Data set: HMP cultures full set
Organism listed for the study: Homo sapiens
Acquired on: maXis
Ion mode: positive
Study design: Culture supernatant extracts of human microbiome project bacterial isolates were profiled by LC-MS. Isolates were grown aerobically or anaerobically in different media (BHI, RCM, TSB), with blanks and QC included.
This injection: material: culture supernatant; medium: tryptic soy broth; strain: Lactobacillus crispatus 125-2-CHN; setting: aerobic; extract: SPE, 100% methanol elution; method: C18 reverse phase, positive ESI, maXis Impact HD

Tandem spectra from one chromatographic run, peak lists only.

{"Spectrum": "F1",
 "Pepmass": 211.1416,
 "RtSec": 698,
 "peaks": [[211.143,100],[183.141,10],[182.152,2],[181.091,2],[138.123,4],[135.101,4],[123.071,5],[98.049,7],[86.094,6]]}

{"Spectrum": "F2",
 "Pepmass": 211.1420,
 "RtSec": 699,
 "peaks": [[211.143,100],[183.146,17],[166.114,4],[154.069,2],[136.026,3],[114.081,2],[86.088,12],[81.063,4],[74.921,3]]}

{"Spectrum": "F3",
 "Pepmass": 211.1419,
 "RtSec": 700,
 "peaks": [[211.142,100],[194.112,9],[192.036,4],[183.146,8],[166.122,6],[156.147,5],[148.937,4],[138.123,8],[137.060,5],[115.091,4],[114.082,7],[97.067,4],[86.107,5],[86.090,40]]}

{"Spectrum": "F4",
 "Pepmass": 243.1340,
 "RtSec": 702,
 "peaks": [[243.134,100],[217.128,7],[209.139,7],[183.136,6],[154.067,3],[120.074,12],[86.089,7],[81.062,7]]}

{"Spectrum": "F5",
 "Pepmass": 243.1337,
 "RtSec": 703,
 "peaks": [[243.134,100],[225.155,8],[218.125,10],[199.086,9],[181.109,10],[128.046,6]]}

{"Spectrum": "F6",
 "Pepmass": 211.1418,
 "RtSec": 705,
 "peaks": [[211.142,100],[209.180,3],[192.102,3],[183.145,7],[168.068,3],[154.073,3],[153.107,3],[153.063,3],[150.124,3],[138.120,4],[114.070,5],[110.062,3],[98.051,6],[86.088,15]]}

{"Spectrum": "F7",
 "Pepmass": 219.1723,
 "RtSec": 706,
 "peaks": [[219.173,100],[200.159,7],[189.123,8],[188.145,8],[163.104,18],[153.932,7],[120.006,9],[94.883,7]]}

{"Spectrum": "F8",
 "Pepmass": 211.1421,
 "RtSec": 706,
 "peaks": [[211.142,100],[184.102,9],[181.129,10],[138.119,8],[123.075,7],[114.088,5],[111.112,11],[98.053,4],[95.080,9],[86.090,30]]}

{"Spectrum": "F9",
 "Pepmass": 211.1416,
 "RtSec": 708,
 "peaks": [[211.140,100],[185.108,2],[183.145,9],[167.158,8],[155.151,3],[154.068,5],[152.977,6],[151.145,5],[138.856,4],[116.101,3],[115.091,4],[114.086,3],[98.046,5],[97.059,4],[86.089,16]]}

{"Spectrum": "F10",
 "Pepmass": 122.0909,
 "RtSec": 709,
 "peaks": [[122.092,39],[106.915,3],[106.069,5],[105.064,100],[103.047,5],[103.031,3],[79.043,10]]}

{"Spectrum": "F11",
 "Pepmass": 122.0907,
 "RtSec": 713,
 "peaks": [[122.092,27],[106.067,4],[105.064,100]]}

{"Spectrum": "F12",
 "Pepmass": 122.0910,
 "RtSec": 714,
 "peaks": [[122.092,18],[106.069,14],[105.063,100],[103.051,4],[79.046,4]]}

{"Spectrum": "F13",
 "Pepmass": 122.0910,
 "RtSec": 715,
 "peaks": [[122.093,46],[106.062,9],[105.095,12],[105.063,100],[79.047,9]]}

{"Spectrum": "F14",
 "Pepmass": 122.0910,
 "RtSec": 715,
 "peaks": [[122.088,18],[106.068,25],[105.064,100],[103.048,11]]}

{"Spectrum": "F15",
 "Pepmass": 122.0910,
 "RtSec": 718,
 "peaks": [[122.089,19],[106.063,18],[105.064,100],[105.037,7]]}

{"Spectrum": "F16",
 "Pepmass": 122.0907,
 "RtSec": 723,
 "peaks": [[122.091,30],[105.063,100],[103.045,7],[79.048,6]]}

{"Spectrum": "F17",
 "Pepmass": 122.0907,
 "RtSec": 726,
 "peaks": [[122.091,41],[108.071,3],[107.005,2],[106.068,11],[105.063,100],[103.044,11],[93.953,3]]}

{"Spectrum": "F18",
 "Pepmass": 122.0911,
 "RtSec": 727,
 "peaks": [[122.088,21],[116.971,7],[107.007,6],[105.063,100],[103.055,7],[90.941,5],[77.032,10]]}

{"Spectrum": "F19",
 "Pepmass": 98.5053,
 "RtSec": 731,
 "peaks": [[96.002,100],[95.005,14],[92.944,8],[87.997,35],[87.980,11],[87.047,4],[86.998,43],[86.870,5],[86.004,8],[78.992,12]]}

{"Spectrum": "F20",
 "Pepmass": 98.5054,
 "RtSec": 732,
 "peaks": [[97.003,54],[96.002,73],[88.993,6],[87.996,6],[87.020,5],[86.997,100],[77.989,17],[77.958,9]]}

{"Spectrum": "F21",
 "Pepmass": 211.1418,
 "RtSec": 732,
 "peaks": [[211.142,100],[189.980,10],[186.954,7],[183.061,8],[168.134,7],[168.080,11],[151.037,8],[148.939,7],[138.123,7],[114.099,13],[114.067,4],[113.072,7],[86.091,41]]}

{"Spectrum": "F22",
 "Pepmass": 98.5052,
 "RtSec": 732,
 "peaks": [[97.002,25],[96.002,85],[95.006,11],[89.935,5],[88.010,5],[87.996,11],[87.978,4],[87.084,6],[86.998,100],[85.998,4],[77.991,4]]}

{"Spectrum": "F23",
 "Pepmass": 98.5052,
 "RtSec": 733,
 "peaks": [[97.002,24],[96.002,74],[95.005,11],[90.941,16],[88.948,5],[87.997,5],[87.085,6],[86.997,100],[86.003,12],[77.990,5],[74.928,5]]}

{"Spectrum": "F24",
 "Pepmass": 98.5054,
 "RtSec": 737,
 "peaks": [[97.004,16],[96.002,81],[90.940,6],[86.996,100]]}

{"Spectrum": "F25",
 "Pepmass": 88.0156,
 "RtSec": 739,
 "peaks": [[79.012,67],[77.987,100]]}

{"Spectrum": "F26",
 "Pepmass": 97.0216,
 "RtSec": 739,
 "peaks": [[90.943,7],[88.000,5],[86.997,100],[86.000,9],[77.991,15]]}

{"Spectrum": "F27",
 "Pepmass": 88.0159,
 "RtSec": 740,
 "peaks": [[86.997,100]]}

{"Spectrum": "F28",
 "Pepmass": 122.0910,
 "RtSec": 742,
 "peaks": [[122.092,21],[120.017,6],[113.960,16],[112.966,6],[108.952,5],[107.945,7],[105.923,5],[105.063,100],[103.049,10],[97.023,13],[88.017,7],[79.045,7],[78.027,5]]}

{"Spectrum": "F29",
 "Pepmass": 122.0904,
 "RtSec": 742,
 "peaks": [[122.091,16],[119.011,8],[113.958,9],[107.943,4],[105.063,100],[100.026,7],[90.940,3],[80.925,6],[79.045,7],[79.010,6]]}

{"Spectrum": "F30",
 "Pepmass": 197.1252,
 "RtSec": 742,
 "peaks": [[197.125,100],[195.108,7],[190.965,6],[180.981,9],[172.940,5],[169.133,5],[164.984,6],[156.986,8],[154.075,6],[142.987,8],[141.132,12],[140.951,6],[140.068,10],[138.125,7],[133.963,6],[119.939,8],[116.970,7],[114.907,7],[92.053,7],[81.953,8]]}

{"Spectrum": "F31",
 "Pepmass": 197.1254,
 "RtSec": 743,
 "peaks": [[197.126,100],[192.996,3],[190.989,7],[180.957,6],[171.049,8],[170.969,8],[170.123,3],[169.122,4],[163.957,8],[154.957,4],[154.071,18],[146.856,5],[145.957,3],[143.991,5],[141.135,6],[117.986,4],[115.955,5],[74.922,5]]}

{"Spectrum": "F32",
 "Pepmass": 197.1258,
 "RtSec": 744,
 "peaks": [[197.126,100],[193.004,8],[192.954,12],[187.979,4],[187.954,14],[174.992,7],[173.080,5],[169.985,6],[169.125,7],[165.954,10],[159.972,7],[155.982,6],[154.068,9],[143.002,11],[135.957,6],[127.090,6],[124.106,9],[115.951,6],[98.052,8],[97.984,9],[86.093,9],[74.922,15]]}

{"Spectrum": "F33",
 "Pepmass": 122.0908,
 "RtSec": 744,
 "peaks": [[122.088,18],[115.959,6],[113.956,5],[111.007,7],[110.025,13],[110.013,8],[108.951,5],[106.071,15],[105.061,100],[99.010,6],[97.023,10],[90.942,5],[88.015,15],[79.044,8]]}

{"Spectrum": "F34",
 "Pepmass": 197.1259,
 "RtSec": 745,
 "peaks": [[197.128,100],[192.028,5],[190.998,5],[186.977,7],[184.064,7],[180.096,4],[179.004,6],[172.980,8],[169.149,4],[164.063,7],[156.888,7],[155.120,8],[151.976,4],[150.969,5],[149.962,7],[142.966,4],[141.136,4],[137.027,3],[136.950,6],[115.947,4],[99.057,4],[84.945,5]]}

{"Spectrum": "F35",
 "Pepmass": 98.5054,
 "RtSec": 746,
 "peaks": [[96.002,47],[93.891,9],[90.941,6],[88.000,7],[86.996,100],[77.990,27]]}

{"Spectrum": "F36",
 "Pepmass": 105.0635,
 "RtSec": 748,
 "peaks": [[105.063,100],[99.018,8],[96.017,12],[79.047,31]]}

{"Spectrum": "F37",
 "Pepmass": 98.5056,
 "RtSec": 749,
 "peaks": [[97.006,5],[96.002,92],[95.005,15],[86.997,100],[77.991,9]]}

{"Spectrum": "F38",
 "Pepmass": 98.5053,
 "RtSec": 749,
 "peaks": [[97.001,7],[96.003,100],[88.024,10],[88.015,8],[86.995,23],[77.987,12]]}

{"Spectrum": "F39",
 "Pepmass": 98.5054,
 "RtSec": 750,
 "peaks": [[96.003,100],[88.945,5],[88.017,11],[86.997,56]]}

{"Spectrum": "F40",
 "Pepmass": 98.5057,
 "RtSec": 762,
 "peaks": [[96.003,42],[88.017,10],[86.999,100]]}

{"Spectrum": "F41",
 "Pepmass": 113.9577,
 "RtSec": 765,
 "peaks": [[113.957,48],[112.010,18],[108.952,28],[107.995,12],[100.937,29],[92.947,5],[90.941,100]]}

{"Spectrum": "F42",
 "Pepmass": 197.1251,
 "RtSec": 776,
 "peaks": [[197.125,100],[187.025,3],[185.209,3],[180.102,2],[173.083,3],[171.985,2],[169.131,10],[169.092,3],[157.997,2],[156.074,2],[155.070,2],[154.986,2],[154.067,6],[152.091,2],[144.959,2],[133.975,2],[133.955,2],[127.074,4],[126.942,3],[124.104,6],[112.095,3],[80.039,2]]}

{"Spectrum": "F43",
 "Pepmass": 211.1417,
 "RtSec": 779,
 "peaks": [[211.141,100],[209.080,2],[206.021,3],[203.021,4],[184.148,3],[183.151,7],[171.111,3],[170.013,4],[168.031,3],[162.008,4],[154.059,3],[138.129,5],[133.920,2],[116.980,5],[114.086,2],[98.053,2],[93.038,2],[86.088,16]]}
